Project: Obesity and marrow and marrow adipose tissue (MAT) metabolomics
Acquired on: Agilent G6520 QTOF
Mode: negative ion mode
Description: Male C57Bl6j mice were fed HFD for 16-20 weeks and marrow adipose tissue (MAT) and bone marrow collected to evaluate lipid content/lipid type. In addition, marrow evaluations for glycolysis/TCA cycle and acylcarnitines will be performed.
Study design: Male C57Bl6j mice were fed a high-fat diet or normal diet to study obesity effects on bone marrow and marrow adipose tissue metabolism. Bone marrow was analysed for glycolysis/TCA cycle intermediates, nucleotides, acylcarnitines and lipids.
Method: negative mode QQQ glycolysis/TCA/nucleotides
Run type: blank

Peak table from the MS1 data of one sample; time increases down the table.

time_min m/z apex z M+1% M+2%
15.38 304.062 5.4e2 - - -
15.38 110.899 4.8e2 - - -
15.38 253.013 4.5e2 - - -
15.40 504.291 6.7e2 - - -
15.40 335.905 6.5e2 - - -
15.42 516.288 4.8e2 - - -
15.42 329.087 4.3e2 - - -
15.42 329.028 4.2e2 - - -
15.43 270.903 6.5e2 - - -
15.43 276.050 4.8e2 - - -
15.43 665.331 3.5e2 - - -
15.45 132.868 4.5e2 - - -
15.50 174.834 7.1e2 - - -
15.50 460.234 3.4e2 - - -
15.52 303.230 3.9e2 - - -
15.52 141.019 3.4e2 - - -
15.52 434.296 3.4e2 - - -
15.53 194.906 7.3e2 - - -
15.53 313.909 3.3e2 - - -
15.53 545.285 3.3e2 - - -
15.55 198.954 7.3e2 - - -
15.55 517.278 6.6e2 - - -
15.55 259.929 5.8e2 - - -
15.57 486.256 7.5e2 - - -
15.57 168.990 6.0e2 - - -
15.57 404.992 4.0e2 - - -
15.57 235.922 3.5e2 - - -
15.58 635.358 6.5e2 - - -
15.58 352.859 5.9e2 - - -
15.58 291.095 5.2e2 - - -
15.58 531.298 4.8e2 - - -
15.58 277.140 4.2e2 - - -
15.60 472.246 6.7e2 - - -
15.60 367.888 5.7e2 - - -
15.60 504.288 5.4e2 - - -
15.60 458.229 5.0e2 - - -
15.60 445.229 4.6e2 - - -
15.60 201.801 4.4e2 - - -
15.60 358.159 3.5e2 - - -
15.62 209.933 7.7e2 - - -
15.62 365.890 6.4e2 - - -
15.62 464.271 4.3e2 - - -
15.62 156.944 4.1e2 - - -
15.62 288.072 3.7e2 - - -
15.63 194.909 6.3e2 - - -
15.63 502.267 6.1e2 - - -
15.63 293.890 5.2e2 - - -
15.63 499.275 4.4e2 - - -
15.63 389.128 4.2e2 - - -
15.63 418.224 3.9e2 - - -
15.65 402.996 7.2e2 - - -
15.65 250.983 5.7e2 - - -
15.65 471.258 4.0e2 - - -
15.67 471.947 7.3e2 - - -
15.67 326.023 6.6e2 - - -
15.67 311.902 5.5e2 - - -
15.67 317.099 5.3e2 - - -
15.67 663.345 5.1e2 - - -
15.67 418.232 4.6e2 - - -
15.67 514.290 4.3e2 - - -
15.67 211.934 4.3e2 - - -
15.68 352.857 5.7e2 - - -
15.68 401.196 3.7e2 - - -
15.70 291.090 6.2e2 - - -
15.70 505.280 6.0e2 - - -
15.70 372.869 4.7e2 - - -
15.70 276.050 4.2e2 - - -
15.73 504.295 6.9e2 - - -
15.73 446.238 5.4e2 - - -
15.73 579.333 4.6e2 - - -
15.73 141.016 3.9e2 - - -
15.75 311.905 7.6e2 - - -
15.75 119.034 7.1e2 - - -
15.75 419.217 5.8e2 - - -
15.75 130.992 5.1e2 - - -
15.75 477.263 4.6e2 - - -
15.75 227.202 4.5e2 - - -
15.75 460.231 3.6e2 - - -
15.77 527.273 3.6e2 - - -
15.80 486.259 7.1e2 - - -
15.80 253.218 6.3e2 - - -
15.82 530.317 7.4e2 - - -
15.82 505.286 6.4e2 - - -
15.82 331.108 6.0e2 - - -
15.82 124.007 5.3e2 - - -
15.82 153.869 5.2e2 - - -
15.82 445.236 4.0e2 - - -
15.82 397.867 3.4e2 - - -
15.83 347.087 6.0e2 - - -
15.83 172.838 5.9e2 - - -
15.83 473.270 5.7e2 - - -
15.83 130.087 4.1e2 - - -
15.85 673.340 4.7e2 - - -
15.85 420.228 3.6e2 - - -
15.87 241.219 3.3e2 - - -
15.88 289.911 7.7e2 - - -
15.88 176.044 5.7e2 - - -
15.88 288.067 3.9e2 - - -
15.90 326.023 7.3e2 - - -
15.92 404.995 5.0e2 - - -
